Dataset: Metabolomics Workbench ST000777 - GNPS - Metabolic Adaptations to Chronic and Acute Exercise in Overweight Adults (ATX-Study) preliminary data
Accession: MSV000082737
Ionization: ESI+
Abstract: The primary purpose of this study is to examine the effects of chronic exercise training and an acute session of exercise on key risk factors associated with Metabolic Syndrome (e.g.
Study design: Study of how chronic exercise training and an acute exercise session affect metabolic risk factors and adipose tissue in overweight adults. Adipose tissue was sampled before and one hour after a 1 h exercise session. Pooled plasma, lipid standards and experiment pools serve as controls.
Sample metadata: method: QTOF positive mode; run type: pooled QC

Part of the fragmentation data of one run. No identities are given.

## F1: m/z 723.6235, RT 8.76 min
ms2 = [(59.0630, 164), (323.2160, 7), (473.3607, 11), (495.2534, 19), (495.4383, 22), (551.3270, 7), (607.3773, 15), (608.5669, 19), (663.4294, 20), (663.4535, 31), (663.4850, 17), (706.5041, 88), (721.3472, 11), (723.6196, 1000)]

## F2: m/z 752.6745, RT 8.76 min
ms2 = [(88.1130, 433), (479.3686, 11), (493.4193, 29), (521.4552, 97), (549.4867, 45), (575.4999, 13), (717.5859, 31), (735.6156, 13), (752.6718, 1000)]

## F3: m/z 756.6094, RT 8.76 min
ms2 = [(211.1504, 18), (293.2248, 40), (411.3405, 214), (483.3272, 41), (483.3481, 61), (483.3733, 20), (533.4533, 57), (573.4831, 105), (575.4879, 22), (623.4845, 23), (623.5052, 54), (687.5385, 16), (687.5598, 16), (756.6074, 1000)]

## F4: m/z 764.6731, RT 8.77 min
ms2 = [(88.1134, 21), (100.1132, 172), (102.1286, 56), (184.0733, 43), (537.4852, 19), (579.5317, 955), (764.6696, 1000)]

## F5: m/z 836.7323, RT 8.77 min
ms2 = [(519.4392, 141), (521.4564, 326), (545.4519, 325), (547.4722, 394), (549.4823, 223), (573.4825, 281), (575.4984, 150), (577.5215, 45), (601.5162, 182), (603.5332, 53), (783.6862, 52), (801.6900, 823), (819.7002, 144), (836.7255, 1000)]

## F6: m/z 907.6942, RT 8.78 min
ms2 = [(577.5204, 88), (578.5234, 113), (589.4779, 46), (590.4826, 70), (608.4811, 30), (615.4890, 81), (615.5142, 27), (616.5012, 102), (747.6067, 27), (748.6036, 93), (854.7245, 29), (872.7140, 114), (872.7488, 85), (907.6861, 1000)]

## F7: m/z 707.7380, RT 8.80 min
ms2 = [(88.1132, 334), (407.3220, 111), (408.3153, 56), (410.3365, 100), (462.3633, 36), (491.4035, 73), (522.4530, 57), (523.4632, 240), (524.4766, 288), (575.4894, 40), (602.6258, 54), (620.6200, 110), (620.6454, 41), (707.7431, 1000)]

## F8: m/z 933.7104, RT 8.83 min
ms2 = [(491.3653, 17), (603.5350, 58), (604.5291, 73), (615.4976, 66), (616.5023, 125), (633.5186, 23), (634.5080, 21), (687.5433, 28), (774.6307, 84), (880.7085, 23), (880.7488, 28), (898.7526, 177), (916.7419, 27), (933.7067, 1000)]

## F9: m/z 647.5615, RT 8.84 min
ms2 = [(257.0983, 23), (347.1721, 36), (360.3409, 32), (385.2359, 10), (441.2865, 24), (612.5911, 248), (647.5566, 1000)]

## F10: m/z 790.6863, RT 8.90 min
ms2 = [(74.0986, 6), (83.0873, 18), (100.1130, 114), (184.0698, 19), (429.3937, 7), (436.3429, 6), (508.3080, 6), (514.3624, 6), (576.4949, 17), (605.5477, 126), (620.4777, 7), (730.5451, 22), (790.6917, 1000)]

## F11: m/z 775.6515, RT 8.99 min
ms2 = [(59.0632, 94), (389.1780, 21), (445.1981, 145), (530.3921, 11), (569.4485, 15), (569.4592, 30), (616.1878, 19), (690.5668, 74), (715.4598, 513), (716.4442, 13), (758.5800, 10), (775.6530, 1000)]

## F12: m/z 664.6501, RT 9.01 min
ms2 = [(278.2850, 403), (384.1432, 95), (407.3206, 139), (496.2650, 247), (551.3199, 76), (552.3212, 114), (608.3813, 158), (616.6241, 248), (629.5339, 156), (629.6035, 68), (646.6472, 1000), (647.4449, 151), (647.5612, 158), (664.6489, 627)]

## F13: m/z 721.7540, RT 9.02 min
ms2 = [(88.1129, 297), (397.2845, 22), (407.3304, 16), (424.3766, 54), (451.2164, 60), (538.4890, 26), (579.5296, 29), (580.5347, 251), (616.5295, 55), (622.6411, 16), (634.6443, 169), (686.5854, 23), (686.6108, 28), (721.7521, 1000)]

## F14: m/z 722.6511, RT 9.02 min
ms2 = [(423.3467, 412), (425.3620, 1000), (437.3644, 211), (451.3820, 220), (463.3747, 277), (477.3997, 446), (491.4106, 278), (505.4244, 696), (519.4384, 508), (533.4566, 287), (535.4688, 237), (547.4684, 408), (561.4885, 261), (589.5145, 255)]

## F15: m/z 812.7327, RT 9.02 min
ms2 = [(490.3892, 162), (495.4281, 77), (515.4001, 124), (521.4593, 651), (523.4672, 1000), (538.4496, 97), (539.4552, 92), (549.4858, 326), (551.5087, 106), (567.4880, 92), (627.5396, 100), (727.5852, 80), (777.6948, 87), (795.7079, 164)]

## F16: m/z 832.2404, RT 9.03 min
ms2 = [(88.1125, 36), (147.0658, 15), (221.0824, 41), (266.9958, 22), (281.0511, 90), (341.0184, 40), (355.0711, 257), (415.0367, 35), (429.0916, 36), (503.1060, 80), (577.1250, 39), (600.5105, 22), (813.7257, 25), (832.2368, 1000)]

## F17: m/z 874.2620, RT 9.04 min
ms2 = [(561.4975, 334), (562.4879, 602), (573.4878, 742), (575.4825, 473), (575.5064, 744), (576.4689, 338), (577.4798, 406), (577.5233, 339), (600.4863, 414), (614.4863, 210), (856.7440, 660), (857.7220, 949), (867.6893, 747), (874.2559, 1000)]

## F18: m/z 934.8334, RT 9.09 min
ms2 = [(88.1138, 65), (277.2160, 16), (491.3719, 24), (589.4812, 20), (605.5479, 82), (615.4982, 91), (617.5120, 55), (643.5210, 12), (652.4840, 14), (775.6514, 39), (881.7487, 28), (899.7659, 114), (917.7623, 12), (934.8225, 1000)]

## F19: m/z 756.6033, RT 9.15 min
ms2 = [(88.1133, 22), (337.2409, 179), (355.2354, 17), (397.2943, 25), (416.3012, 11), (524.4655, 8), (551.5025, 13), (552.5051, 12), (553.4864, 10), (553.4997, 13), (636.5334, 22), (696.5822, 338), (754.2084, 12), (756.6002, 1000)]

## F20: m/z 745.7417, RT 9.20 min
ms2 = [(88.0808, 38), (88.1136, 456), (184.0741, 16), (446.3304, 16), (523.4786, 30), (727.6407, 10), (728.6804, 10), (741.6190, 21), (745.7362, 1000)]

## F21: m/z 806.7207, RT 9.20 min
ms2 = [(88.1135, 352), (519.4380, 14), (547.4706, 149), (549.4896, 23), (575.5020, 519), (577.5208, 12), (603.5294, 36), (702.5964, 11), (789.6566, 18), (806.7170, 1000)]

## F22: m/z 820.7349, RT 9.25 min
ms2 = [(88.1149, 7), (100.1133, 20), (101.1132, 9), (102.1289, 334), (467.3700, 8), (547.4786, 10), (549.4805, 14), (551.4991, 10), (697.5792, 9), (700.5840, 9), (760.5273, 8), (760.5875, 37), (818.1377, 8), (820.7320, 1000)]

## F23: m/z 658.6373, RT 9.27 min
ms2 = [(360.3518, 156), (585.5471, 27), (640.6268, 1000), (658.6365, 137)]

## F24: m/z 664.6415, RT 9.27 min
ms2 = [(102.1272, 7), (495.2744, 35), (496.2592, 20), (496.2794, 13), (551.3283, 42), (552.3235, 45), (552.3508, 18), (577.4099, 5), (577.4382, 27), (608.3906, 116), (629.5363, 106), (647.4285, 51), (647.5417, 17), (664.6431, 1000)]

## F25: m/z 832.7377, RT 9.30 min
ms2 = [(88.1139, 320), (521.4519, 25), (547.4688, 24), (550.4874, 6), (559.3325, 12), (573.4852, 56), (575.5002, 75), (601.5138, 213), (603.5209, 7), (603.5382, 7), (815.6685, 18), (832.7319, 1000)]

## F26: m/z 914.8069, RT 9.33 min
ms2 = [(279.2328, 41), (599.5037, 200), (601.5186, 891), (603.5352, 64), (615.4977, 954), (617.5134, 1000), (619.5280, 68), (879.7410, 38), (897.7523, 458)]

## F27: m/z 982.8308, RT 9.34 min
ms2 = [(88.1124, 48), (871.7534, 24), (897.7516, 813), (919.7640, 24), (920.7390, 51), (922.7055, 25), (922.7608, 48), (924.7761, 30), (982.8387, 1000)]

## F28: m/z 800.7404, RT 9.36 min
ms2 = [(262.2542, 157), (479.4066, 226), (501.3979, 202), (503.4049, 399), (505.4252, 241), (526.3981, 206), (527.4031, 384), (576.5060, 495), (577.5085, 757), (599.4998, 516), (625.5251, 149), (718.5989, 173), (782.7360, 1000), (783.6452, 332)]

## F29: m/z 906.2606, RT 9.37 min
ms2 = [(281.0486, 59), (355.0543, 58), (355.0719, 88), (429.0887, 261), (588.5120, 60), (589.5137, 80), (592.5440, 60), (606.5107, 102), (607.5453, 41), (853.7733, 48), (870.7444, 164), (870.7877, 42), (871.7415, 73), (906.2536, 1000)]

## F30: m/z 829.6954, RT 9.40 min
ms2 = [(59.0639, 78), (184.0752, 20), (527.3878, 17), (549.3811, 17), (551.4980, 17), (560.4710, 23), (623.4931, 19), (742.5733, 40), (744.6231, 155), (769.5348, 34), (769.6072, 34), (793.5644, 56), (812.6186, 85), (829.6943, 1000)]

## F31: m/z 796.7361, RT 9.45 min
ms2 = [(60.0837, 11), (88.1141, 14), (100.1141, 12), (102.1284, 412), (197.0807, 12), (514.3878, 15), (523.4705, 16), (796.7316, 1000)]

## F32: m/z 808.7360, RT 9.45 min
ms2 = [(88.1135, 480), (521.4510, 14), (549.4869, 143), (577.5177, 233), (808.7326, 1000)]

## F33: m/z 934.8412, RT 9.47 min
ms2 = [(88.1133, 103), (599.5011, 6), (603.5290, 6), (605.5451, 12), (615.5017, 9), (617.5110, 11), (623.5046, 11), (633.5049, 9), (883.7737, 7), (899.7715, 21), (917.7349, 8), (917.7969, 6), (934.8356, 1000)]

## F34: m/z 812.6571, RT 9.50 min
ms2 = [(88.1166, 150), (161.1359, 144), (184.0721, 230), (465.3852, 325), (467.4059, 236), (515.4122, 299), (525.3726, 216), (525.4003, 389), (551.4938, 553), (575.4903, 181), (577.5203, 181), (579.5402, 272), (589.5174, 1000), (795.6452, 266)]

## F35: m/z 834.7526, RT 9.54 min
ms2 = [(88.1137, 595), (547.4679, 17), (549.4855, 23), (575.5008, 283), (577.5139, 55), (603.5312, 106), (817.6831, 14), (834.7477, 1000)]

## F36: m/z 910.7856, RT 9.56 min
ms2 = [(88.1133, 122), (549.4844, 30), (597.4807, 21), (599.4985, 1000), (601.5150, 698), (611.4605, 49), (613.4759, 57), (875.6862, 22), (875.7172, 27), (893.7161, 322)]

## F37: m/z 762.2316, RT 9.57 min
ms2 = [(184.0716, 1000), (283.0552, 221), (465.3955, 532), (481.4145, 72), (489.3953, 145), (575.4977, 315), (577.5047, 237), (579.5331, 554)]

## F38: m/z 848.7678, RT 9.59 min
ms2 = [(88.1136, 31), (100.1117, 14), (102.1284, 350), (491.3944, 11), (549.4681, 9), (549.4933, 13), (567.4410, 11), (568.4363, 18), (575.4925, 43), (575.5132, 13), (577.5090, 21), (603.5529, 10), (846.0676, 11), (848.7615, 1000)]

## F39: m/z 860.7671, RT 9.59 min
ms2 = [(88.1136, 343), (547.4677, 12), (549.4856, 32), (573.4877, 15), (575.5005, 50), (577.5160, 9), (578.5178, 8), (587.4678, 9), (601.5156, 189), (603.5306, 41), (604.5352, 9), (843.6985, 18), (860.7629, 1000)]

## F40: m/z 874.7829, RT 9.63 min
ms2 = [(60.0834, 9), (88.1130, 6), (100.1129, 9), (102.1286, 260), (571.4615, 8), (575.4965, 25), (577.5211, 22), (591.4953, 9), (595.4615, 8), (601.5140, 24), (603.5223, 7), (617.5063, 6), (857.7695, 8), (874.7780, 1000)]

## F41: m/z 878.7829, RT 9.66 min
ms2 = [(563.4998, 408), (565.5164, 372), (577.5122, 427), (578.5171, 197), (579.5073, 428), (591.4948, 373), (591.5275, 353), (601.5115, 232), (605.5159, 1000), (619.5259, 184), (796.6572, 204), (821.6505, 372), (861.6993, 490), (861.7507, 311)]

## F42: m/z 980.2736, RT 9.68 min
ms2 = [(221.0835, 44), (281.0484, 158), (341.0225, 110), (355.0728, 125), (429.0872, 91), (503.1086, 163), (655.4875, 46), (821.6606, 157), (822.6461, 67), (822.6726, 58), (897.6880, 75), (963.7102, 93), (963.7361, 196), (980.2692, 1000)]

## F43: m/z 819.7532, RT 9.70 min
ms2 = [(519.4360, 475), (520.4417, 766), (521.4512, 552), (522.4569, 1000), (523.4604, 294), (524.4642, 202), (546.4559, 279), (547.4705, 377), (548.4740, 623), (574.4890, 372), (576.5049, 323), (601.5117, 442), (602.5176, 766), (802.6917, 614)]

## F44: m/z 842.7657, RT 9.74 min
ms2 = [(261.2209, 108), (519.4397, 64), (521.4555, 85), (543.4399, 234), (545.4541, 907), (547.4698, 1000), (571.4706, 406), (573.4861, 124), (575.5018, 59), (597.4850, 878), (599.5012, 309), (625.5163, 70), (807.6824, 136), (825.6931, 719)]

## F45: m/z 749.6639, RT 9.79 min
ms2 = [(239.2328, 31), (451.4169, 35), (465.3965, 27), (467.4122, 386), (493.4265, 387), (495.4425, 144), (495.4661, 28), (521.4608, 383), (523.4775, 115), (549.4863, 443), (551.5125, 25), (577.5002, 45), (577.5266, 207), (749.6670, 1000)]

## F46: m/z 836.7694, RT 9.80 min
ms2 = [(88.1136, 468), (523.4664, 13), (549.4844, 24), (551.5034, 33), (563.4615, 12), (577.5162, 168), (605.5441, 56), (836.7622, 1000)]

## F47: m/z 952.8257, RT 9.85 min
ms2 = [(88.1141, 18), (100.1154, 18), (102.1295, 136), (603.5457, 13), (605.5428, 5), (633.5785, 5), (797.6721, 6), (935.7118, 20), (949.7102, 11), (952.8221, 1000)]

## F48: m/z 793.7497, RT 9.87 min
ms2 = [(493.4247, 225), (494.4275, 348), (495.4395, 488), (496.4430, 821), (519.4398, 570), (520.4432, 1000), (522.4580, 225), (547.4700, 222), (548.4734, 495), (550.4889, 128), (575.5016, 359), (576.5047, 940), (578.5195, 279), (604.5368, 188)]

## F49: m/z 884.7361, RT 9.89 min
ms2 = [(337.2762, 42), (585.4803, 153), (586.4880, 306), (587.4938, 469), (588.5037, 246), (589.5100, 252), (597.4788, 90), (598.4859, 215), (599.4937, 258), (600.5107, 114), (601.5074, 92), (603.5233, 40), (611.4665, 63), (867.7167, 1000)]

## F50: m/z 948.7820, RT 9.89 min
ms2 = [(491.3716, 28), (493.3859, 69), (503.4083, 34), (601.5099, 93), (603.5308, 120), (629.5526, 38), (631.5660, 130), (649.5669, 31), (792.6660, 32), (803.7028, 44), (913.8215, 75), (931.7548, 34), (931.8272, 40), (948.7812, 1000)]

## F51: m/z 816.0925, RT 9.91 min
ms2 = [(184.0829, 160), (516.5018, 805), (601.5256, 289), (798.7708, 1000)]

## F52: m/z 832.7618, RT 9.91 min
ms2 = [(533.4527, 385), (535.4692, 1000), (537.4841, 68), (545.4535, 80), (547.4707, 404), (549.4867, 40), (559.4704, 146), (561.4837, 828), (573.4862, 599), (575.4991, 125), (587.5001, 201), (589.5190, 115), (601.5146, 205), (815.7035, 167)]

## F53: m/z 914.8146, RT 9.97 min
ms2 = [(88.1135, 285), (339.2891, 7), (601.5131, 19), (603.5310, 325), (615.4950, 17), (897.7485, 77), (914.8094, 1000)]

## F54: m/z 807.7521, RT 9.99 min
ms2 = [(507.4395, 245), (508.4409, 419), (509.4553, 586), (510.4574, 1000), (533.4572, 240), (534.4588, 452), (536.4758, 270), (547.4687, 356), (548.4728, 850), (550.4899, 283), (561.4857, 295), (562.4896, 722), (576.5020, 315), (590.5204, 295)]

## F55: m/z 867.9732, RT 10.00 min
ms2 = [(88.1131, 1000), (89.1167, 458), (116.1435, 469), (117.1447, 123), (552.5061, 144), (578.4956, 68), (578.5390, 216), (580.5416, 125), (593.5058, 207), (594.4977, 115), (594.5275, 104), (607.5558, 93), (850.7415, 165), (850.7700, 193)]

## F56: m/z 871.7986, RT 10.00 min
ms2 = [(261.2224, 108), (571.4725, 176), (572.4750, 306), (573.4862, 648), (574.4893, 907), (575.5015, 583), (576.5048, 823), (597.4867, 514), (598.4898, 851), (599.5027, 304), (600.5046, 567), (602.5218, 82), (836.7195, 178), (854.7283, 1000)]

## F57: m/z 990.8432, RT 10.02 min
ms2 = [(88.1121, 190), (112.0772, 19), (214.1627, 13), (973.6622, 42), (973.7916, 85), (987.6546, 28), (990.8342, 1000)]

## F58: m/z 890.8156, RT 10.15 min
ms2 = [(88.1135, 182), (100.1142, 9), (577.5158, 37), (578.5238, 8), (579.5325, 45), (591.4946, 12), (603.5203, 9), (605.5493, 7), (617.5020, 23), (855.7314, 8), (873.7341, 20), (873.7637, 9), (887.9657, 7), (890.8096, 1000)]

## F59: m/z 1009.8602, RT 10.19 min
ms2 = [(102.1298, 324), (103.1345, 36), (129.1003, 227), (155.1171, 146), (851.7169, 206), (927.7249, 269), (1009.8486, 1000)]

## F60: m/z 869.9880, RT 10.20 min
ms2 = [(88.1103, 250), (88.1162, 1000), (599.5104, 652)]

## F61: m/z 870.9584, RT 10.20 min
ms2 = [(523.4709, 298), (549.4861, 271), (571.4705, 192), (573.4861, 1000), (575.5049, 608), (597.4640, 77), (597.4873, 600), (599.4927, 416), (603.5398, 114), (625.5081, 87), (835.7341, 81), (853.7261, 502), (855.7606, 81), (867.9727, 109)]

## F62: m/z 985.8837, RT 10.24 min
ms2 = [(102.1291, 187), (103.1315, 51), (103.1415, 8), (116.1408, 6), (545.5038, 81), (546.0032, 14), (827.7121, 7), (835.7538, 8), (903.7415, 296), (903.7916, 12), (925.7248, 6), (985.8886, 1000)]

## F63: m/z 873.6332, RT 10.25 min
ms2 = [(552.5045, 84), (573.4882, 303), (574.4902, 565), (575.5031, 658), (576.5064, 980), (577.5189, 313), (578.5221, 508), (599.5037, 523), (600.5068, 1000), (601.5151, 115), (602.5213, 214), (604.5377, 58), (838.7348, 106), (856.7443, 651)]

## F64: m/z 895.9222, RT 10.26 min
ms2 = [(88.1133, 1000), (89.1173, 291), (102.1264, 32), (116.1443, 135), (576.4896, 27), (600.4893, 54), (878.7662, 58)]

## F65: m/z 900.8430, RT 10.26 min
ms2 = [(339.2894, 27), (575.5016, 25), (577.5115, 36), (599.5007, 101), (600.5060, 225), (601.5153, 1000), (602.5223, 236), (603.5296, 690), (604.5375, 85), (605.5405, 94), (626.5220, 29), (627.5269, 51), (865.7565, 48), (883.7671, 392)]

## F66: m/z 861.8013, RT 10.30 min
ms2 = [(561.4855, 466), (562.4901, 865), (563.5014, 507), (564.5048, 1000), (575.4977, 249), (576.5020, 476), (578.5197, 140), (587.4993, 273), (588.5023, 684), (590.5175, 156), (601.5185, 318), (602.5173, 829), (604.5376, 286), (844.7397, 283)]

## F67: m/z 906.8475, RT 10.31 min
ms2 = [(60.0835, 8), (74.0993, 8), (88.1131, 14), (102.0934, 8), (102.1287, 310), (559.5027, 16), (602.5228, 8), (604.5327, 8), (623.4946, 17), (624.5058, 34), (626.5165, 16), (906.8403, 1000)]

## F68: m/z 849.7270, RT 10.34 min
ms2 = [(547.4714, 32), (548.4749, 57), (549.4870, 368), (550.4904, 574), (551.5020, 267), (552.5057, 410), (575.5023, 604), (576.5055, 1000), (577.5179, 164), (578.5213, 327), (603.5345, 90), (604.5383, 199), (832.7442, 55)]

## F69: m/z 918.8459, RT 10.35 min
ms2 = [(88.1137, 225), (605.5440, 7), (612.8868, 13), (613.8873, 138), (614.8929, 43), (615.8954, 6), (858.7502, 12), (918.8436, 1000)]

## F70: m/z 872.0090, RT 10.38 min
ms2 = [(573.4863, 499), (574.4747, 486), (574.4928, 888), (575.5044, 1000), (576.4991, 278), (576.5234, 167), (577.4932, 167), (597.4841, 340), (598.4864, 467), (598.5800, 170), (600.4783, 341), (600.5097, 582), (601.5200, 682), (853.7961, 135)]

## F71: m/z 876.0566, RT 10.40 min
ms2 = [(263.2375, 46), (265.2526, 28), (313.2746, 26), (574.4899, 52), (575.5014, 621), (576.5046, 935), (577.5168, 570), (578.5195, 860), (601.5169, 602), (602.5204, 1000), (603.5347, 70), (604.5356, 167), (840.7502, 47), (858.7606, 280)]

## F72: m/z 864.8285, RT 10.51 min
ms2 = [(563.5027, 243), (564.5041, 191), (565.5141, 1000), (566.5145, 153), (567.5272, 67), (576.5010, 120), (577.5148, 653), (578.5154, 89), (579.5258, 102), (590.5126, 168), (591.5309, 964), (592.5349, 61), (604.5333, 61), (605.5392, 171)]

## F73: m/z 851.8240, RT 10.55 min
ms2 = [(549.4871, 63), (550.4908, 124), (551.5028, 335), (552.5062, 562), (577.5185, 574), (578.5215, 1000), (580.5383, 34), (605.5484, 27), (606.5531, 85), (834.7571, 24)]

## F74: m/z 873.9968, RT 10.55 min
ms2 = [(340.2850, 120), (573.4802, 140), (573.5004, 94), (574.4868, 620), (575.4824, 156), (575.5106, 266), (576.4991, 1000), (591.5278, 159), (597.5952, 128), (599.4955, 303), (600.4937, 495), (602.4962, 96), (602.5280, 311), (856.7470, 523)]

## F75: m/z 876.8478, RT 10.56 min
ms2 = [(239.2376, 22), (265.2533, 63), (313.2744, 21), (339.2902, 27), (575.5021, 240), (577.5162, 1000), (579.0932, 24), (579.5296, 136), (603.5311, 887), (605.5441, 98), (859.7729, 126), (874.0016, 34)]

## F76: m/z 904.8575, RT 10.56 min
ms2 = [(265.2521, 24), (266.2567, 27), (577.5073, 21), (602.5207, 60), (603.5325, 493), (604.5359, 1000), (605.5390, 985), (606.5535, 57), (607.5549, 63), (630.5520, 24), (631.5549, 29), (887.7955, 144)]

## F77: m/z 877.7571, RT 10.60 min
ms2 = [(265.2527, 36), (575.5025, 183), (576.5058, 312), (577.5165, 788), (578.5194, 1000), (579.5328, 135), (580.5361, 231), (603.5325, 595), (604.5357, 869), (605.5497, 29), (606.5510, 62), (860.7763, 91), (874.9987, 23)]

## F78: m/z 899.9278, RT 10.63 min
ms2 = [(263.2444, 35), (578.5184, 83), (599.4993, 374), (600.5022, 726), (600.6010, 39), (601.5163, 479), (602.5203, 1000), (603.5369, 116), (604.5381, 153), (617.5391, 49), (626.5279, 60), (864.7375, 40), (882.7542, 314), (882.7807, 248)]

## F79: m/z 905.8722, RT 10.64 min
ms2 = [(576.5043, 29), (577.5126, 42), (578.5181, 52), (601.5150, 41), (602.5208, 187), (603.5266, 518), (604.5338, 825), (605.5409, 966), (606.5463, 1000), (607.5552, 299), (608.5584, 247), (631.5584, 55), (632.5641, 83), (888.7974, 155)]

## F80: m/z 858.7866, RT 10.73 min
ms2 = [(240.2672, 26), (573.4827, 176), (575.5011, 184), (601.5179, 1000), (841.7559, 25), (858.7783, 712)]

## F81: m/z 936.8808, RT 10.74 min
ms2 = [(102.1280, 186), (313.2483, 47), (587.5423, 78), (589.5551, 1000), (611.5447, 41), (632.5612, 31), (637.5527, 186), (639.5687, 306), (649.5118, 150), (651.5338, 67), (653.5491, 32), (654.5327, 40), (901.7854, 34), (919.8103, 653)]

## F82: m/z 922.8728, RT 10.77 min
ms2 = [(88.1128, 132), (577.5116, 62), (577.5503, 14), (578.5216, 53), (578.5496, 21), (599.4944, 17), (601.4936, 17), (605.5397, 92), (606.5376, 19), (606.5685, 17), (665.5613, 40), (862.7925, 30), (905.7775, 21), (922.8657, 1000)]

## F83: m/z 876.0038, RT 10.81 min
ms2 = [(263.2363, 26), (265.2545, 21), (575.5000, 593), (576.5042, 1000), (577.5148, 378), (578.5200, 755), (589.5526, 32), (590.5519, 33), (601.5162, 350), (602.5192, 841), (603.5325, 90), (604.5323, 175), (840.7499, 29), (858.7624, 185)]

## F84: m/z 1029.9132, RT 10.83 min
ms2 = [(88.1135, 123), (116.1442, 889), (117.1451, 78), (143.1199, 171), (143.1527, 52), (575.4926, 94), (603.5386, 269), (605.5380, 223), (882.7906, 53), (883.7692, 53), (935.8069, 68), (969.7883, 1000), (1012.7278, 75), (1012.7596, 96)]

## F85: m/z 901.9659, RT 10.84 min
ms2 = [(599.5053, 25), (600.5065, 48), (601.5167, 501), (602.5203, 1000), (603.5327, 285), (604.5353, 531), (628.5330, 22), (866.7613, 24), (884.7763, 183)]

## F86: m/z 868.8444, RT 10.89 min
ms2 = [(566.5232, 25), (567.5241, 30), (579.5355, 244), (580.5382, 610), (581.5410, 1000), (595.5577, 28)]

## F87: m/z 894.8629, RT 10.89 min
ms2 = [(577.5209, 71), (578.5201, 226), (579.5260, 259), (591.5340, 205), (592.5376, 729), (593.5425, 1000), (594.5530, 655), (595.5569, 716), (605.5504, 150), (606.5529, 565), (607.5565, 708), (619.5645, 78), (620.5691, 292), (621.5731, 399)]

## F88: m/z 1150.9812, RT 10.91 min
ms2 = [(573.4911, 53), (575.5009, 70), (577.5343, 34), (595.4829, 38), (597.4901, 64), (599.4996, 81), (601.5165, 46), (603.5375, 69), (851.7166, 239), (853.7268, 301), (855.7324, 80), (877.7303, 163), (879.7324, 33), (1150.9873, 1000)]

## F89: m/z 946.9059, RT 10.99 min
ms2 = [(88.1134, 80), (575.5007, 238), (577.5176, 273), (602.5196, 106), (603.5355, 288), (619.5657, 80), (631.5642, 111), (645.5815, 148), (646.5821, 108), (647.5932, 1000), (648.5975, 133), (649.6084, 264), (673.6093, 411), (675.6229, 104)]

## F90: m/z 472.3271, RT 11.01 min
ms2 = [(57.0758, 31), (121.0632, 23), (133.0858, 60), (165.0878, 9), (209.1097, 10), (209.1220, 10), (277.2202, 46), (315.1776, 338), (427.2990, 150), (472.3228, 1000)]

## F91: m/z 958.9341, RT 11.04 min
ms2 = [(575.5025, 122), (577.5148, 29), (601.5162, 487), (603.5312, 496), (605.5463, 57), (629.5475, 187), (631.5632, 404), (633.5792, 102), (657.5783, 193), (659.5928, 1000), (661.6090, 605), (685.6094, 131), (687.6243, 45), (941.8467, 190)]
